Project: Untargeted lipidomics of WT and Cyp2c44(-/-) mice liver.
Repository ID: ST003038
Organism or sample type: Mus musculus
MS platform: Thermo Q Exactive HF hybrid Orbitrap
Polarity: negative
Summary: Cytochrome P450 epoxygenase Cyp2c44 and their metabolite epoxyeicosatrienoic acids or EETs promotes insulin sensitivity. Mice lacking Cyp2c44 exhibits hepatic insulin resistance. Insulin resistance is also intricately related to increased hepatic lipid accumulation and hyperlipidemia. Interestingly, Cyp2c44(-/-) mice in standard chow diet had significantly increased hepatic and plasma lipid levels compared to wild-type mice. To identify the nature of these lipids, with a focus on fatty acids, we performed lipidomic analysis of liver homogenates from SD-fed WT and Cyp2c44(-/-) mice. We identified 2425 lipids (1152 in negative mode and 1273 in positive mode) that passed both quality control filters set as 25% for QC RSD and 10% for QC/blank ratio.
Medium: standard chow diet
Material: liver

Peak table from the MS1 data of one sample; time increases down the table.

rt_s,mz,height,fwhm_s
388,858.4771,1.0e6,7
388,487.3276,7.4e5,7
388,513.4170,7.1e5,9
388,321.2440,6.8e5,5
388,625.4685,6.2e5,43
388,522.3193,5.2e5,5
388,441.3590,4.4e5,7
388,359.2445,4.0e5,4
388,607.4583,3.6e5,23
388,564.2709,2.5e5,6
388,677.4999,2.3e5,19
388,389.1453,2.2e5,6
388,471.2964,2.1e5,8
388,922.5327,1.9e5,16
389,692.4152,1.4e6,5
389,808.4784,7.4e5,13
389,624.3888,6.8e5,11
389,457.3179,5.8e5,6
389,860.4920,4.7e5,11
389,466.1672,4.3e5,4
389,884.4921,4.2e5,7
389,447.2975,3.3e5,11
389,870.5150,3.1e5,9
389,834.4929,2.7e5,14
389,327.1094,2.5e5,5
390,918.4993,6.8e5,6
390,441.2860,4.2e5,9
390,638.4048,3.4e5,8
390,824.4726,2.9e5,8
392,437.3639,1.5e6,6
392,553.4484,1.4e6,38
392,481.4264,1.3e6,6
392,565.4476,1.3e6,20
392,265.1482,1.2e6,7
392,483.4061,1.2e6,18
392,551.4326,1.2e6,29
392,459.2975,1.0e6,9
392,327.2911,1.0e6,7
392,403.1980,9.8e5,9
392,345.1559,9.5e5,9
392,494.3252,9.4e5,10
392,499.3281,9.3e5,6
392,287.1141,9.3e5,21
392,375.1666,9.1e5,7
392,329.1611,9.0e5,7
392,331.1405,8.7e5,17
392,395.3173,8.6e5,6
392,501.3079,8.6e5,6
392,639.4842,8.6e5,19
392,475.2918,8.3e5,7
392,507.4057,8.2e5,18
392,317.1248,8.1e5,32
392,595.4582,8.1e5,30
392,359.1720,8.0e5,9
392,315.1459,8.0e5,20
392,419.1934,7.9e5,7
392,981.5199,7.8e5,10
392,311.1694,7.7e5,7
392,369.3016,7.5e5,10
392,377.2729,7.5e5,6
392,503.3231,7.4e5,9
392,389.1831,7.2e5,9
392,527.4323,7.2e5,18
392,387.2034,7.0e5,7
392,317.2495,7.0e5,3
392,325.1852,6.9e5,9
392,403.2708,6.9e5,4
392,611.4885,6.8e5,35
392,527.3237,6.7e5,7
392,271.1191,6.6e5,33
392,397.3330,6.4e5,7
392,317.1610,6.4e5,9
392,361.1510,6.2e5,9
392,513.4526,6.0e5,6
392,679.5156,6.0e5,20
392,431.2287,5.9e5,7
392,665.5000,5.9e5,20
392,373.1876,5.8e5,28
392,433.2081,5.7e5,7
392,329.1251,5.6e5,10
392,515.3228,5.6e5,9
392,347.1352,5.6e5,10
392,417.2134,5.6e5,9
392,417.1772,5.5e5,7
392,373.1512,5.5e5,10
392,255.0877,5.5e5,33
392,621.4737,5.4e5,29
392,341.2704,5.4e5,6
392,536.4411,5.4e5,14
392,401.1822,5.4e5,9
392,343.1402,5.3e5,17
392,511.3281,5.2e5,15
392,303.1095,5.2e5,30
392,431.1930,5.2e5,7
392,467.3019,5.1e5,16
392,473.2824,5.1e5,29
392,357.1566,5.0e5,19
392,461.2403,4.9e5,7
392,477.2356,4.9e5,7
392,333.1566,4.8e5,9
